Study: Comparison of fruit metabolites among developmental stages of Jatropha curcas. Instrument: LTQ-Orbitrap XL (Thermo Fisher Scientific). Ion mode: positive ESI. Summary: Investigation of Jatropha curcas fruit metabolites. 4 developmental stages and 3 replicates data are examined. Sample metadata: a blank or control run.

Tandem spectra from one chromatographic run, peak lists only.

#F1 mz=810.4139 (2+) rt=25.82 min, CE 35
666.123 18
679.785 42
680.500 40
722.620 21
736.387 100
737.046 87
788.043 26
802.041 54
1164.413 31
1165.518 23

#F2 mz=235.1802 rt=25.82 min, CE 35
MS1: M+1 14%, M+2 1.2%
86.040 83
87.069 25
151.108 13
166.086 100

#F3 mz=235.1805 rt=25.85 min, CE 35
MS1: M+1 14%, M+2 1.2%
86.050 100
87.094 6
166.085 22

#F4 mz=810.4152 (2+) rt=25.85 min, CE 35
679.773 23
680.375 35
722.654 12
736.660 100
737.452 20
788.161 15
801.806 30
802.436 31
1164.429 16
1165.455 16

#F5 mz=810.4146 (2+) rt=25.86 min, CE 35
680.033 51
681.049 12
722.590 12
736.604 100
737.572 15
787.815 13
788.584 9
801.752 14
1164.398 19
1165.422 12

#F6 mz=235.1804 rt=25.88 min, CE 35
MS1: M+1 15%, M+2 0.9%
86.043 100
87.086 6
166.097 20

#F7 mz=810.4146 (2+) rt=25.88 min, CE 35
666.136 14
680.132 51
722.701 14
736.655 100
737.514 15
788.560 11
801.815 38
802.501 21
1164.477 17
1165.499 13

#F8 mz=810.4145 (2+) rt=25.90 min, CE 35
666.529 10
679.794 30
680.527 29
722.646 15
736.595 100
737.536 18
788.582 11
801.803 13
1164.501 21
1165.530 12

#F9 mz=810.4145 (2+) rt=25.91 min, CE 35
666.501 15
680.231 53
681.084 13
722.811 13
736.783 100
737.567 23
788.627 21
802.246 51
1164.633 11
1165.546 19

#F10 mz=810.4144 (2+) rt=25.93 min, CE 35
666.530 9
680.054 51
680.997 10
722.584 12
736.581 100
737.521 22
788.049 17
801.690 14
1164.446 18
1165.524 10

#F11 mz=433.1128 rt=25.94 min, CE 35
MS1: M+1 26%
329.158 21
330.154 4
353.157 9
397.134 100
398.195 24
414.380 12
415.130 81
416.126 17

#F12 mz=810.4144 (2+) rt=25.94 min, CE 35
665.812 13
680.062 73
680.954 15
722.699 18
736.401 86
737.150 100
788.049 23
801.999 49
1164.508 25
1165.576 15

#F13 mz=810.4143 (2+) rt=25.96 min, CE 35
666.068 11
680.021 43
681.038 11
722.569 11
736.565 100
737.595 15
788.102 15
801.743 14
1164.422 17
1165.456 10

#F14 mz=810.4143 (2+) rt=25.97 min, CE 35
680.056 83
681.044 21
722.631 24
736.302 100
736.924 89
737.552 34
788.095 28
801.773 51
1164.466 36
1165.550 20

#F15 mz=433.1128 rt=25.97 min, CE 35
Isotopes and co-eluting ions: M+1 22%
329.121 19
330.222 5
353.112 9
397.164 100
398.154 22
413.148 4
415.056 94
416.098 19

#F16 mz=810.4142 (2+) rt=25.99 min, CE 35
666.064 12
680.083 47
681.052 12
722.643 13
736.614 100
737.622 15
788.086 16
801.867 14
1164.457 19
1165.466 11

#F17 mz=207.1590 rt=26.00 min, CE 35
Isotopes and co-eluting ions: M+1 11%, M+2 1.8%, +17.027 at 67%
89.026 31
133.066 55
145.012 35
151.028 100

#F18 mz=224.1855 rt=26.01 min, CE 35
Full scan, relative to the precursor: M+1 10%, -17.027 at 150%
207.076 100

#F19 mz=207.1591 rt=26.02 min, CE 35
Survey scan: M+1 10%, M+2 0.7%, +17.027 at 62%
89.060 29
133.033 52
145.052 34
151.028 100

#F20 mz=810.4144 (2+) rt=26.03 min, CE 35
666.129 21
680.093 83
681.030 14
722.549 17
736.311 84
737.024 100
788.107 29
801.891 24
1164.462 27
1165.475 15

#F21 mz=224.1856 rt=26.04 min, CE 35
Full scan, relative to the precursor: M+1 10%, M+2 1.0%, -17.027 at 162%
207.093 100

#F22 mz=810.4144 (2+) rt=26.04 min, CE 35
666.201 17
679.807 20
680.502 53
722.702 14
736.762 100
737.562 21
788.203 14
802.238 58
1164.443 15
1165.488 19

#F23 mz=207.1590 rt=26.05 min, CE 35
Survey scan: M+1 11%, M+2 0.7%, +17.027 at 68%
89.070 29
133.045 54
145.073 34
151.127 100

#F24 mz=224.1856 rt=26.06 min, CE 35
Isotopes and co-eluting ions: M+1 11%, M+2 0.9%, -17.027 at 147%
207.078 100

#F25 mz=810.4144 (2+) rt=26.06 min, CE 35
666.084 24
680.075 79
681.113 18
722.602 17
736.395 100
737.041 78
788.088 25
801.842 25
1164.459 31
1165.514 20

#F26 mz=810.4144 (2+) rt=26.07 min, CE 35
679.724 16
680.479 56
722.818 16
736.306 34
737.034 100
788.581 20
801.801 31
802.469 40
1164.491 19
1165.507 19

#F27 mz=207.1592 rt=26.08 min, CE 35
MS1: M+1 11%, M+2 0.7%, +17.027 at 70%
89.039 29
133.060 55
145.049 33
151.040 100

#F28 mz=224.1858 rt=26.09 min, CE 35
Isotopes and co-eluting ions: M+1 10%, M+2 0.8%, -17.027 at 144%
207.067 100

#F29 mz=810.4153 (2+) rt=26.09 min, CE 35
665.999 11
680.046 47
680.966 10
722.613 14
736.575 100
737.535 22
788.483 10
801.797 13
1164.482 19
1165.578 11

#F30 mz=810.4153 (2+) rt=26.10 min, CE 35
666.544 18
679.836 27
680.530 54
736.398 45
737.091 100
788.501 21
801.750 25
802.452 53
1164.456 22
1165.514 22

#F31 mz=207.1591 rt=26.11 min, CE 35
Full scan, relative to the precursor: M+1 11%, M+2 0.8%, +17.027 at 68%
89.042 33
133.163 58
145.035 36
151.067 100

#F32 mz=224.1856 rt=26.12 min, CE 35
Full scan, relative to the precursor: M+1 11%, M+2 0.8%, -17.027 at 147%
207.085 100

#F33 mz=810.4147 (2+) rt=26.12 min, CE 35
666.122 12
680.121 54
722.662 14
736.561 100
737.550 18
788.011 18
801.762 12
1065.431 9
1164.416 20
1165.496 12

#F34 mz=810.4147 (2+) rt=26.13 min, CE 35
666.152 12
680.210 47
681.001 14
722.868 15
736.927 100
788.283 11
802.216 45
1164.576 10
1165.521 21
1222.529 10

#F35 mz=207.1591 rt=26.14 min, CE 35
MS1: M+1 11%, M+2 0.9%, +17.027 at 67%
89.071 29
133.023 55
145.081 32
151.131 100

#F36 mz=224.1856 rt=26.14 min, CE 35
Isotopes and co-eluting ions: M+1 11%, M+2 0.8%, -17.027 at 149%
207.090 100

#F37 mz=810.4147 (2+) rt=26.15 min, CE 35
666.116 12
679.916 29
680.547 25
722.730 14
736.608 100
737.599 17
788.124 15
801.720 11
1164.521 16
1165.560 9

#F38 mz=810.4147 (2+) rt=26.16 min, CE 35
666.139 13
680.187 55
681.075 12
736.732 100
737.536 20
788.181 15
801.841 27
802.451 36
1164.521 15
1165.474 14

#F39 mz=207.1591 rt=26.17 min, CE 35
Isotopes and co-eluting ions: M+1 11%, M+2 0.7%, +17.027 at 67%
89.109 30
133.079 55
145.060 33
151.087 100

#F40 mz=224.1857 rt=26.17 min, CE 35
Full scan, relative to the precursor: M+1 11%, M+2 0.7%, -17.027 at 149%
207.073 100

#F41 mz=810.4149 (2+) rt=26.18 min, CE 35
679.786 49
680.636 54
722.604 24
736.352 100
737.083 97
788.101 26
801.810 29
1164.429 35
1165.507 19
1221.538 15

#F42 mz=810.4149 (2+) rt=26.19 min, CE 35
666.611 11
679.793 26
680.539 56
722.706 17
736.368 47
737.063 100
788.258 16
802.073 71
1164.413 21
1165.534 22

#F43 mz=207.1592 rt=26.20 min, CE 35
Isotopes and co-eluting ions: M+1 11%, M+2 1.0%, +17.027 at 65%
89.053 30
133.088 56
145.052 34
151.008 100

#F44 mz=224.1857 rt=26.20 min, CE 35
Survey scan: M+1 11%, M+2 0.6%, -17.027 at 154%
207.054 100

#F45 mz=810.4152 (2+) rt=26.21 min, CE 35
665.884 15
679.841 41
680.500 49
722.455 14
736.366 100
737.119 93
788.211 26
801.994 18
1164.451 29
1165.495 17

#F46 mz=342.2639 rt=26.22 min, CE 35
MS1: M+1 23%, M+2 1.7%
123.079 58
140.070 100
185.230 11
273.870 6
297.236 7
324.238 28
325.183 4

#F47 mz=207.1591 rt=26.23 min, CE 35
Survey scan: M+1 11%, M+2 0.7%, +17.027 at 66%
89.035 29
133.048 52
145.079 32
151.072 100

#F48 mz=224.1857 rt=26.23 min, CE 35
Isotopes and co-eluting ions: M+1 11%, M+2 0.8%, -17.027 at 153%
207.084 100

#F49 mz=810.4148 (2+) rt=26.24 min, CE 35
680.073 80
681.010 17
722.650 21
736.295 80
737.079 100
787.855 14
801.774 17
1065.468 12
1164.482 30
1165.572 19

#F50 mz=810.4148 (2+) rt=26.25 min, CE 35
666.167 14
680.116 52
680.955 11
736.630 100
737.528 18
788.580 13
801.828 43
802.504 23
1164.501 18
1165.466 13

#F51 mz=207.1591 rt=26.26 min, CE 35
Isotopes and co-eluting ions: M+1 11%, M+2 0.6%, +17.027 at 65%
89.028 31
133.148 56
145.053 33
151.035 100

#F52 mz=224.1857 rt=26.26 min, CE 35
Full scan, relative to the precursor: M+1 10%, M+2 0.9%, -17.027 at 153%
207.076 100

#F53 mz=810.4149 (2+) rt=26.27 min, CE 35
680.003 71
680.952 22
722.427 17
736.319 99
737.136 100
787.838 14
788.487 16
801.771 24
1164.454 34
1165.485 20

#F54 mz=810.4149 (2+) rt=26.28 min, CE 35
680.133 79
681.128 13
722.655 19
736.367 54
737.020 100
788.188 17
801.870 42
802.523 34
1164.468 25
1165.482 22

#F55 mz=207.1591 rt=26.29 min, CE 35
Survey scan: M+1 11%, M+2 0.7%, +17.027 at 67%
89.112 32
133.057 52
145.061 33
151.020 100

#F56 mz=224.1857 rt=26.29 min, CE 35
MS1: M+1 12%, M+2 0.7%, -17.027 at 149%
207.042 100

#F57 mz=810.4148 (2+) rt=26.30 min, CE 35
666.622 8
680.117 53
681.113 8
736.583 100
737.620 18
788.578 9
801.729 12
1065.414 8
1164.489 17
1165.497 9

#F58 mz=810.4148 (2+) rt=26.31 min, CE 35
680.196 53
681.021 14
722.982 17
736.740 100
737.552 25
788.627 17
801.746 20
802.591 42
1164.487 15
1165.516 19

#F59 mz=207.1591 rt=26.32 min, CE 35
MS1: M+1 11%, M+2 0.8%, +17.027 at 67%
89.064 30
133.062 53
145.043 34
151.033 100

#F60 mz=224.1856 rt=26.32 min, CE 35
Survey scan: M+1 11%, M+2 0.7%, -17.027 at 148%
207.039 100
